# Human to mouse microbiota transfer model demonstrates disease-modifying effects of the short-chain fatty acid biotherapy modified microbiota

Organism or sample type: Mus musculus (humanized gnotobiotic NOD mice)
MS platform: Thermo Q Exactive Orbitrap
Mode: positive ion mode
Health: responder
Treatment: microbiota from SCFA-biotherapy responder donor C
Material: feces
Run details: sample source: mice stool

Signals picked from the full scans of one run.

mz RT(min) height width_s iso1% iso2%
565.156 10.35 2.2e6 20 - -
196.005 10.35 2.1e6 13 - -
447.216 10.35 1.8e6 15 - -
277.140 10.35 1.5e6 23 - -
377.102 10.35 1.4e6 9 - -
197.101 10.35 1.1e6 23 - -
306.155 10.35 1.1e6 23 - -
204.061 10.37 4.8e6 25 - -
309.145 10.37 3.1e6 25 - -
231.098 10.37 2.2e6 45 - -
334.192 10.37 1.6e6 16 - -
212.104 10.38 4.4e6 15 - -
167.599 10.38 3.3e6 12 - -
341.133 10.38 1.6e6 17 - -
266.175 10.38 1.6e6 15 - -
314.137 10.38 1.6e6 23 - -
399.084 10.38 1.1e6 15 - -
310.177 10.38 1.1e6 23 - -
291.119 10.38 1.0e6 11 - -
157.097 10.38 1.0e6 19 - -
155.045 10.40 2.1e6 15 - -
218.093 10.40 1.8e6 24 - -
165.076 10.40 1.5e6 17 - -
219.097 10.40 1.2e6 28 - -
383.182 10.40 1.2e6 17 - -
318.167 10.41 3.2e6 15 - -
218.049 10.41 1.4e6 31 - -
310.141 10.41 1.3e6 15 - -
305.116 10.41 1.3e6 23 - -
416.156 10.41 1.3e6 32 - -
348.145 10.43 2.9e6 12 - -
398.145 10.43 2.0e6 11 - -
204.008 10.43 1.9e6 16 - -
332.134 10.43 1.1e6 8 - -
253.118 10.44 2.4e6 24 - -
304.120 10.46 2.9e6 13 - -
323.124 10.46 2.4e6 25 - -
309.107 10.46 2.2e6 31 - -
392.138 10.46 1.3e6 15 - -
282.119 10.46 1.3e6 22 - -
330.118 10.46 1.2e6 55 - -
232.082 10.46 1.1e6 48 - -
230.159 10.46 1.1e6 14 - -
341.171 10.47 3.4e6 12 - -
239.113 10.47 3.2e6 22 - -
132.066 10.47 2.9e6 19 - -
221.093 10.47 2.0e6 11 - -
312.157 10.47 1.6e6 18 - -
173.092 10.47 1.1e6 23 - -
260.161 10.49 3.1e6 12 - -
236.150 10.49 2.0e6 10 - -
193.142 10.49 1.5e6 38 - -
294.096 10.49 1.4e6 17 - -
388.122 10.49 1.3e6 11 - -
321.106 10.49 1.1e6 14 - -
398.204 10.50 4.9e6 20 - -
336.156 10.50 1.2e6 13 - -
225.123 10.50 1.1e6 15 - -
245.113 10.52 4.3e6 47 - -
138.019 10.52 1.9e6 16 - -
288.127 10.52 1.5e6 13 - -
172.061 10.52 1.2e6 19 - -
483.248 10.52 1.2e6 25 - -
504.169 10.52 1.1e6 11 - -
204.055 10.53 5.7e6 15 - -
285.108 10.53 4.8e6 18 - -
236.103 10.53 2.0e6 16 - -
273.117 10.53 1.4e6 15 - -
289.118 10.53 1.3e6 23 - -
217.108 10.53 1.1e6 44 - -
255.118 10.55 5.2e6 16 - -
203.056 10.55 1.9e6 15 - -
188.103 10.55 1.9e6 24 - -
326.182 10.55 1.8e6 9 - -
92.110 10.55 1.6e6 20 - -
556.167 10.55 1.6e6 43 - -
220.083 10.55 1.3e6 30 - -
374.216 10.55 1.2e6 9 - -
452.214 10.55 1.2e6 15 - -
180.066 10.55 1.1e6 19 - -
251.103 10.56 3.7e6 45 - -
256.129 10.56 3.1e6 16 - -
367.169 10.56 2.8e6 12 - -
396.177 10.56 1.2e6 53 - -
179.082 10.56 1.1e6 23 - -
213.078 10.58 3.7e6 22 - -
221.114 10.58 3.4e6 32 - -
268.118 10.58 3.1e6 40 - -
235.102 10.58 2.6e6 25 - -
456.208 10.58 1.7e6 10 - -
475.193 10.58 1.5e6 16 - -
334.175 10.58 1.2e6 7 - -
215.139 10.58 1.1e6 15 - -
431.215 10.58 1.1e6 6 - -
114.055 10.59 3.8e6 36 - -
123.055 10.59 3.2e6 17 - -
359.157 10.59 2.3e6 14 - -
326.145 10.59 2.2e6 22 - -
197.093 10.59 2.1e6 25 - -
165.103 10.59 2.0e6 16 - -
450.236 10.59 1.0e6 15 - -
156.077 10.61 3.6e6 15 - -
796.309 10.61 2.2e6 14 - -
355.224 10.61 2.1e6 13 - -
170.093 10.61 1.3e6 13 - -
263.132 10.61 1.2e6 32 - -
358.197 10.61 1.2e6 35 - -
202.072 10.61 1.1e6 26 - -
248.051 10.62 4.2e6 24 - -
370.161 10.62 2.6e6 21 - -
188.104 10.62 1.5e6 6 - -
188.129 10.62 1.4e6 5 - -
421.159 10.62 1.1e6 9 - -
204.113 10.64 4.8e6 14 - -
242.043 10.64 2.7e6 29 - -
206.066 10.64 2.5e6 17 - -
364.172 10.64 2.1e6 8 - -
322.141 10.64 1.8e6 27 - -
337.145 10.64 1.5e6 15 - -
372.075 10.64 1.4e6 13 - -
226.032 10.64 1.3e6 9 - -
432.213 10.64 1.0e6 13 - -
219.097 10.64 1.0e6 9 - -
449.232 10.65 3.8e6 17 - -
325.176 10.65 3.6e6 20 - -
228.074 10.65 2.7e6 34 - -
142.050 10.65 2.2e6 34 - -
266.113 10.65 1.7e6 15 - -
325.113 10.65 1.2e6 15 - -
331.099 10.65 1.2e6 76 - -
146.166 10.65 1.1e6 15 - -
146.082 10.67 4.7e6 16 - -
314.160 10.67 2.5e6 52 - -
233.100 10.67 2.1e6 18 - -
276.145 10.67 1.3e6 26 - -
348.177 10.67 1.3e6 33 - -
287.137 10.67 1.2e6 22 - -
230.159 10.67 1.2e6 9 - -
382.162 10.67 1.0e6 6 - -
433.122 10.68 3.3e6 11 25 -
298.149 10.68 2.6e6 15 - -
196.061 10.68 2.0e6 55 - -
437.240 10.68 1.9e6 13 - -
175.108 10.68 1.8e6 25 - -
164.092 10.70 4.4e6 22 - -
300.144 10.70 2.4e6 48 - -
211.118 10.70 1.9e6 15 - -
199.080 10.70 1.4e6 77 - -
280.092 10.70 1.1e6 16 - -
186.113 10.71 3.6e6 16 - -
494.150 10.71 2.1e6 10 - -
246.145 10.71 1.6e6 23 - -
356.146 10.71 1.5e6 30 - -
352.187 10.71 1.4e6 41 - -
209.092 10.71 1.3e6 39 - -
220.108 10.73 2.4e6 17 - -
243.134 10.73 2.1e6 29 - -
194.103 10.73 2.0e6 18 - -
376.172 10.73 1.6e6 25 - -
181.059 10.73 1.4e6 15 - -
201.124 10.73 1.2e6 13 - -
206.139 10.73 1.1e6 11 - -
597.146 10.73 1.1e6 6 - -
353.134 10.73 1.0e6 7 - -
258.097 10.74 4.1e6 55 - -
581.163 10.74 2.8e6 12 - -
291.086 10.74 2.1e6 21 - -
233.113 10.74 2.0e6 12 - -
211.070 10.74 1.9e6 15 - -
207.066 10.74 1.2e6 15 - -
355.149 10.74 1.1e6 39 - -
323.161 10.74 1.1e6 18 - -
329.134 10.76 4.4e6 15 - -
333.133 10.76 2.1e6 18 - -
341.147 10.76 1.9e6 32 - -
255.097 10.76 1.8e6 38 - -
365.155 10.76 1.6e6 27 - -
354.166 10.76 1.5e6 9 - -
192.066 10.76 1.4e6 12 - -
148.039 10.76 1.4e6 14 - -
337.140 10.76 1.4e6 8 - -
408.167 10.76 1.2e6 9 - -
341.184 10.77 2.3e6 19 - -
378.176 10.77 2.2e6 57 - -
350.160 10.77 1.4e6 13 - -
167.082 10.79 5.4e6 14 - -
298.090 10.79 2.5e6 10 - -
246.017 10.79 1.6e6 13 - -
459.078 10.79 1.3e6 13 - -
190.042 10.79 1.0e6 10 - -
300.120 10.80 3.4e6 17 - -
254.139 10.80 2.9e6 16 - -
383.182 10.80 1.5e6 49 - -
306.156 10.80 1.3e6 18 - -
187.058 10.82 4.5e6 16 - -
272.125 10.82 4.2e6 40 - -
327.154 10.82 3.0e6 28 - -
134.060 10.82 2.1e6 15 - -
144.045 10.82 2.1e6 12 - -
271.093 10.82 2.0e6 14 - -
362.156 10.82 1.5e6 35 - -
348.156 10.82 1.4e6 13 - -
431.215 10.82 1.2e6 27 - -
409.171 10.82 1.2e6 19 - -
144.081 10.82 1.2e6 17 - -
227.128 10.83 4.2e6 15 - -
196.072 10.83 2.7e6 21 - -
234.088 10.83 1.6e6 10 - -
165.076 10.83 1.3e6 17 - -
360.165 10.85 3.7e6 18 - -
222.077 10.85 3.1e6 34 - -
208.034 10.85 2.8e6 11 - -
202.119 10.85 2.4e6 26 - -
146.072 10.85 1.9e6 25 - -
373.161 10.85 1.7e6 35 - -
246.109 10.85 1.4e6 29 - -
218.113 10.85 1.3e6 42 - -
271.070 10.85 1.2e6 12 - -
476.330 10.85 1.2e6 11 - -
185.093 10.85 1.2e6 12 - -
284.162 10.85 1.1e6 15 - -
214.119 10.87 4.6e6 15 - -
275.144 10.87 2.1e6 25 - -
202.119 10.87 2.1e6 16 - -
227.064 10.87 1.8e6 12 - -
116.050 10.87 1.3e6 13 - -
252.160 10.87 1.3e6 10 - -
258.146 10.87 1.1e6 15 - -
219.106 10.87 1.1e6 45 - -
301.090 10.88 4.7e6 35 - -
248.150 10.88 3.7e6 15 - -
537.168 10.88 3.6e6 11 30 -
205.082 10.88 2.9e6 13 - -
324.112 10.88 2.3e6 15 - -
159.063 10.88 2.1e6 18 - -
138.043 10.88 2.0e6 15 - -
415.114 10.88 1.9e6 11 - -
497.140 10.88 1.3e6 13 - -
175.080 10.90 3.4e6 13 - -
559.150 10.90 3.1e6 12 - -
288.144 10.90 2.6e6 15 - -
244.155 10.90 2.2e6 16 - -
536.186 10.90 2.0e6 12 - -
349.153 10.90 1.9e6 14 - -
222.088 10.90 1.9e6 13 - -
147.065 10.90 1.4e6 60 - -
265.119 10.91 2.4e6 18 - -
274.213 10.91 1.4e6 11 - -
225.123 10.91 1.3e6 27 - -
214.108 10.93 2.5e6 25 - -
558.168 10.93 2.0e6 13 - -
260.103 10.93 1.4e6 12 - -
299.160 10.93 1.3e6 25 - -
317.134 10.93 1.2e6 46 - -
398.168 10.93 1.1e6 20 - -
270.146 10.93 1.0e6 43 - -
225.099 10.94 4.7e6 19 - -
196.108 10.94 3.1e6 15 - -
208.078 10.94 2.7e6 16 - -
266.089 10.94 2.5e6 23 - -
313.052 10.94 2.2e6 18 - -
305.150 10.94 2.1e6 20 - -
153.054 10.94 2.0e6 13 - -
219.088 10.94 1.6e6 16 - -
262.093 10.94 1.5e6 21 - -
399.176 10.96 4.5e6 24 39 -
319.150 10.96 3.1e6 18 - -
324.130 10.96 2.9e6 31 - -
334.176 10.96 2.1e6 8 - -
368.147 10.96 1.9e6 19 - -
278.113 10.96 1.9e6 15 - -
312.068 10.96 1.2e6 10 - -
249.110 10.96 1.2e6 24 - -
342.155 10.96 1.2e6 14 - -
223.096 10.96 1.0e6 19 - -
295.142 10.97 4.7e6 15 - -
421.159 10.97 1.8e6 19 - -
384.189 10.99 1.9e6 17 - -
92.110 10.99 1.4e6 16 - -
371.158 10.99 1.2e6 55 - -
344.147 11.00 1.2e6 7 - -
467.252 11.00 1.0e6 8 - -
243.123 11.02 5.4e6 14 - -
148.061 11.02 3.5e6 14 - -
215.103 11.02 2.3e6 21 - -
152.071 11.02 1.6e6 52 - -
387.188 11.02 1.4e6 21 - -
312.157 11.02 1.3e6 25 - -
375.224 11.02 1.3e6 22 - -
260.150 11.03 5.1e6 15 - -
176.129 11.03 3.6e6 24 - -
304.176 11.03 2.3e6 15 - -
283.091 11.03 1.9e6 11 - -
231.086 11.03 1.2e6 25 - -
178.072 11.03 1.1e6 63 - -
358.163 11.03 1.1e6 78 - -
86.097 11.05 3.9e6 16 - -
118.095 11.05 1.6e6 11 - -
329.171 11.05 1.2e6 72 - -
276.120 11.05 1.2e6 47 - -
310.091 11.05 1.0e6 82 - -
265.105 11.06 5.3e6 14 - -
261.109 11.06 4.7e6 15 - -
256.118 11.06 4.4e6 20 - -
210.077 11.06 3.7e6 35 - -
225.112 11.06 3.2e6 15 - -
179.107 11.06 2.3e6 13 - -
175.072 11.06 1.8e6 22 - -
100.076 11.06 1.8e6 24 - -
227.114 11.06 1.7e6 15 - -
243.098 11.06 1.6e6 54 - -
323.161 11.06 1.2e6 31 - -
306.118 11.06 1.2e6 95 - -
165.092 11.06 1.1e6 11 - -
375.192 11.08 4.9e6 16 24 -
236.092 11.08 4.1e6 23 - -
311.159 11.08 2.1e6 24 - -
140.068 11.08 2.0e6 14 - -
297.181 11.08 1.9e6 15 - -
332.148 11.09 1.2e6 26 - -
211.106 11.11 4.2e6 21 - -
334.092 11.11 2.0e6 19 - -
255.146 11.11 1.8e6 15 - -
292.166 11.11 1.4e6 18 - -
236.067 11.11 1.3e6 13 - -
344.133 11.11 1.2e6 14 - -
299.173 11.11 1.2e6 15 - -
176.092 11.12 5.4e6 13 - -
252.087 11.12 3.2e6 23 - -
239.103 11.12 2.5e6 28 - -
241.107 11.12 1.9e6 26 - -
447.154 11.12 1.6e6 10 - -
259.079 11.12 1.4e6 54 - -
282.109 11.12 1.3e6 37 - -
275.161 11.12 1.2e6 41 - -
118.077 11.12 1.2e6 9 - -
180.116 11.12 1.2e6 13 - -
371.182 11.12 1.2e6 26 - -
304.158 11.12 1.1e6 9 - -
209.092 11.14 1.2e6 35 - -
300.192 11.14 1.1e6 16 - -
359.145 11.14 1.0e6 26 - -
183.075 11.15 4.6e6 15 - -
225.087 11.15 2.6e6 20 - -
187.072 11.15 2.5e6 44 - -
289.091 11.15 2.4e6 42 - -
162.096 11.15 1.9e6 14 - -
278.150 11.15 1.5e6 27 - -
118.102 11.15 1.5e6 19 - -
346.092 11.15 1.4e6 22 - -
324.192 11.15 1.1e6 21 - -
382.198 11.15 1.0e6 43 - -
170.093 11.17 1.2e6 15 - -
565.156 11.17 1.1e6 33 - -
315.157 11.18 2.3e6 13 - -
322.176 11.18 1.5e6 18 - -
291.106 11.18 1.4e6 48 - -
495.182 11.20 1.3e6 10 - -
202.108 11.21 3.8e6 52 - -
344.149 11.21 2.3e6 14 - -
372.181 11.21 1.3e6 14 - -
302.208 11.21 1.1e6 16 - -
422.165 11.21 1.0e6 26 - -
273.108 11.23 3.3e6 24 - -
186.069 11.23 2.0e6 14 - -
104.107 11.23 1.9e6 16 - -
184.047 11.23 1.7e6 10 - -
472.200 11.23 1.5e6 18 - -
266.160 11.23 1.5e6 13 - -
191.049 11.23 1.3e6 13 - -
353.134 11.23 1.2e6 44 - -
226.015 11.23 1.0e6 13 - -
288.229 11.24 5.3e6 14 - -
236.128 11.24 2.8e6 14 - -
195.114 11.24 2.5e6 16 - -
155.054 11.24 2.5e6 15 - -
280.166 11.24 2.5e6 16 - -
211.095 11.24 2.3e6 11 - -
415.182 11.24 2.0e6 20 - -
305.111 11.24 1.5e6 13 - -
184.038 11.24 1.5e6 8 - -
284.075 11.24 1.4e6 34 - -
287.162 11.26 1.4e6 21 - -
339.168 11.26 1.2e6 18 - -
239.140 11.28 4.4e6 36 - -
265.155 11.28 2.3e6 13 - -
253.119 11.28 2.1e6 28 - -
281.162 11.28 1.6e6 10 - -
346.148 11.28 1.5e6 13 - -
190.072 11.28 1.0e6 26 - -
333.116 11.29 4.4e6 12 - -
188.104 11.29 3.4e6 18 - -
271.129 11.29 3.0e6 57 - -
145.120 11.29 1.7e6 13 - -
369.166 11.29 1.2e6 51 - -
245.161 11.31 5.4e6 15 - -
191.103 11.31 2.8e6 28 - -
374.157 11.32 5.4e6 52 24 -
151.062 11.32 4.2e6 15 - -
333.156 11.32 1.6e6 15 - -
